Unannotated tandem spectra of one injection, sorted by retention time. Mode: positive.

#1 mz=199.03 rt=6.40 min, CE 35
strong (>30%): 110.861 158.096 181.129
medium (5-30%): 68.900 72.079 79.027 83.018 86.013 92.935 97.014 99.886 107.007 108.115 109.972 115.035 117.073 122.011 128.138 137.052 139.113 141.116 153.086 163.115 171.209 177.982 182.229
weak (<5%): 66.943 86.989 120.901 142.044 156.997

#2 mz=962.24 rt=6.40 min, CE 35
strong (>30%): 907.103
medium (5-30%): 621.607

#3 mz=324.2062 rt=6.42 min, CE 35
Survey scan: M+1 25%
strong (>30%): 268.273

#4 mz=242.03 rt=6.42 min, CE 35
strong (>30%): 200.802
medium (5-30%): 143.216 156.117 224.194
weak (<5%): 232.653

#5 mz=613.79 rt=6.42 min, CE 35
strong (>30%): 256.542 417.485 450.421 507.956

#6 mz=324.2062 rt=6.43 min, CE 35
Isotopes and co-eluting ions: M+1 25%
strong (>30%): 269.257
medium (5-30%): 268.146
weak (<5%): 212.939

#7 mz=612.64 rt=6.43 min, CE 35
strong (>30%): 269.983 576.536 595.581

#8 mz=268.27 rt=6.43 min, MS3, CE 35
strong (>30%): 212.096
medium (5-30%): 252.112

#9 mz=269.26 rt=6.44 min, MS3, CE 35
strong (>30%): 213.125
medium (5-30%): 212.133 253.216

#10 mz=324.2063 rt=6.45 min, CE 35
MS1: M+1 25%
strong (>30%): 268.223

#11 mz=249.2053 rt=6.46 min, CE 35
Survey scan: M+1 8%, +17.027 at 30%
strong (>30%): 115.004 172.967
medium (5-30%): 116.900 158.951 174.907 193.207 200.887 202.885 207.212 231.097
weak (<5%): 139.073 157.831 191.779 218.170 221.130

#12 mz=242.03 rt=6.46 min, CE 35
strong (>30%): 200.900
medium (5-30%): 168.070
weak (<5%): 156.098 206.148

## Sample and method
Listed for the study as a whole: food metagenome, blank sample
Mass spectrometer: LTQ-FT (Thermo Fisher Scientific)
Sample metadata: organism: food metagenome; food: Yogurt
Title: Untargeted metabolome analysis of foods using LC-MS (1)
